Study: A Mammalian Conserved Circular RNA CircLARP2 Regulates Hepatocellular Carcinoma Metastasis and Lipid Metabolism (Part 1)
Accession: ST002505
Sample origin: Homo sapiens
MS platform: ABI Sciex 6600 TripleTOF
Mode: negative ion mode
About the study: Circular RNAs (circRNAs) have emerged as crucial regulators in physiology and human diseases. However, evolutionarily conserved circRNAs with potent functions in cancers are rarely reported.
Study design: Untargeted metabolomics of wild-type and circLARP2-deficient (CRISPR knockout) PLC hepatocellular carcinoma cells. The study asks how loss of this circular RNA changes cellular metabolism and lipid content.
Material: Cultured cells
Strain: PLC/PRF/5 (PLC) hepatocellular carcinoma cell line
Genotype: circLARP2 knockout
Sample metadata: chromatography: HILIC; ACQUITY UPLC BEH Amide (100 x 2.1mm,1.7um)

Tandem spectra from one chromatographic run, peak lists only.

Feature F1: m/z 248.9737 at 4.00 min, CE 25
112.985 100
136.909 1
136.933 1
180.912 14
180.923 8
180.972 3
198.923 1
248.974 80

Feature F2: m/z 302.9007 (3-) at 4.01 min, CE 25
97.907 6
110.585 7
166.924 100
168.120 7
174.957 28
213.676 28
234.913 12
254.676 8
394.806 7

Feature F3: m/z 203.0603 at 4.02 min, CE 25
114.930 2
114.938 8
115.920 3
118.966 10
126.125 1
134.977 2
136.019 1
146.960 2
156.955 2
156.999 6
158.929 1
158.998 5
161.013 100
162.844 1
175.065 2
184.950 2
201.044 2
203.060 25

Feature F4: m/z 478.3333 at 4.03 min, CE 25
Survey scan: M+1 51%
78.958 7
107.912 5
144.065 5
173.803 5
196.038 15
206.916 9
214.900 8
245.805 5
274.905 28
301.939 6
342.891 8
478.333 100

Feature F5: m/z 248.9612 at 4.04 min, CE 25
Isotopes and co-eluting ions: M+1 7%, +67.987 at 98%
112.985 100
136.932 1
180.912 15
180.923 9
180.973 4
214.123 2
220.912 1

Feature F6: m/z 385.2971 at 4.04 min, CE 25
112.985 100
164.928 3
180.973 19
214.773 4
248.907 25
248.960 6
316.892 2

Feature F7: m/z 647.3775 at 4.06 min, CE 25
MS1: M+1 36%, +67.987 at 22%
84.980 14
114.038 31
125.866 13
155.083 16
220.897 13
229.135 29
241.193 16
255.115 100
379.997 12
556.337 15

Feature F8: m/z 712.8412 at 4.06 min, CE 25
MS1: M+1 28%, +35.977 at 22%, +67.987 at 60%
94.930 6
112.985 14
132.882 6
151.038 6
174.956 19
176.065 7
213.881 22
224.738 7
304.915 100
335.193 7
372.901 20
419.336 9
440.829 11
508.815 9

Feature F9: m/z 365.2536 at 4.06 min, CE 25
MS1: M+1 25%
123.998 100
125.006 11
130.135 10
160.976 24
166.924 17
174.956 36
228.966 13
329.269 11
365.253 21

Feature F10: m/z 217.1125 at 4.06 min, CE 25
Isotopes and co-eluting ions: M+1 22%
87.008 11
96.959 14
106.875 6
127.870 12
133.018 12
146.961 35
148.948 22
148.957 30
154.082 6
158.975 7
159.860 13
170.883 13
175.065 100
217.112 15

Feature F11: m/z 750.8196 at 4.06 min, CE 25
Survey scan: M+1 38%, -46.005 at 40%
112.985 100
180.794 43
410.879 88
425.656 41
478.869 60
715.299 43

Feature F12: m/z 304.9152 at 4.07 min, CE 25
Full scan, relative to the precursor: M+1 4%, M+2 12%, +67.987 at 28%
146.961 16
174.956 100
248.926 1
276.921 1
304.915 4

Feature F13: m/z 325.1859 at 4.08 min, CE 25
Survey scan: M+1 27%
108.923 5
126.904 6
144.902 5
144.943 4
145.112 4
146.961 6
174.956 16
188.070 4
189.008 36
202.804 4
301.948 5
325.184 100

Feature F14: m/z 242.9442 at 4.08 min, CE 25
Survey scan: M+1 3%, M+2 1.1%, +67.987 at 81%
146.961 25
148.956 1
174.956 100

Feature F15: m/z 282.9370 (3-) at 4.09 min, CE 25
79.967 7
115.304 8
146.961 100
152.978 13
174.956 11
211.850 7
214.200 22
214.949 27
582.476 12

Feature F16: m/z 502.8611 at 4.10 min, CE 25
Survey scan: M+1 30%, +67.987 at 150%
174.956 53
215.919 14
304.915 100
434.874 15
434.967 8
435.206 16

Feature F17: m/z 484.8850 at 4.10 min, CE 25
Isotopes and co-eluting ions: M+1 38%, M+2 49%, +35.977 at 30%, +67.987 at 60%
80.998 11
112.985 12
152.072 11
217.913 14
280.921 100
302.937 16
348.910 32
375.183 12

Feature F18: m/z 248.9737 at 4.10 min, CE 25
112.985 100
136.932 2
180.912 14
180.923 8
180.972 3
198.923 1
248.974 74

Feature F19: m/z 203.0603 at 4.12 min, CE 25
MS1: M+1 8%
99.925 1
114.938 8
115.919 1
118.966 10
129.005 1
133.018 1
146.961 1
156.955 2
156.999 6
158.997 4
161.013 100
175.064 1
184.876 1
184.950 3
201.044 3
203.060 21

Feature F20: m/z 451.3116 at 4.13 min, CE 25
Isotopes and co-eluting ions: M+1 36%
135.935 3
174.956 6
268.906 3
304.916 4
451.312 100

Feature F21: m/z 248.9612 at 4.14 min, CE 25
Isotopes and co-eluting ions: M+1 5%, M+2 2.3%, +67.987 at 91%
112.985 100
136.910 1
136.932 1
180.912 15
180.923 8
180.973 3
198.924 2
215.047 1
220.913 1

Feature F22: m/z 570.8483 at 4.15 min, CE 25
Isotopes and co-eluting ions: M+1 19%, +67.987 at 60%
132.903 5
174.956 33
304.915 100
316.089 5
434.873 32
435.207 9
462.689 7

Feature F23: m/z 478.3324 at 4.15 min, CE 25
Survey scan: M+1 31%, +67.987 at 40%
82.974 6
136.145 7
165.895 7
196.038 20
206.917 8
208.167 8
266.715 8
274.903 32
325.122 7
342.891 10
478.331 100

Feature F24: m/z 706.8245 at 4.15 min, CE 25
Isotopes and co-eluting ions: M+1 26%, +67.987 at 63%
112.985 29
174.956 36
216.087 17
283.869 15
304.915 100
417.169 14
419.500 14
434.873 97
654.583 14

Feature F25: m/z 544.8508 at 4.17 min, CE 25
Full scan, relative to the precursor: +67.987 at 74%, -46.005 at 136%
78.140 12
88.546 11
184.425 11
217.920 18
278.915 95
408.873 100

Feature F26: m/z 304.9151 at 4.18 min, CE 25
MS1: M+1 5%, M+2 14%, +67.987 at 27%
146.961 17
174.956 100
276.919 1
304.915 4

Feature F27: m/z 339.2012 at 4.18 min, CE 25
124.925 5
134.976 9
186.939 7
202.965 5
270.891 5
288.902 8
339.201 100

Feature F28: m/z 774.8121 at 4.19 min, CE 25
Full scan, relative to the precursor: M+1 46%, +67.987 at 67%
112.985 44
223.134 34
276.907 37
304.914 75
434.874 100

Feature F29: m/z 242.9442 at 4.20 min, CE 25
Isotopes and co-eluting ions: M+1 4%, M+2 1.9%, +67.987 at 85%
146.961 27
148.956 1
174.956 100

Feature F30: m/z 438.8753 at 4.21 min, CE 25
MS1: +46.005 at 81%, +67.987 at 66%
166.924 100
174.956 91
198.111 36
214.885 72
218.982 40
234.912 57
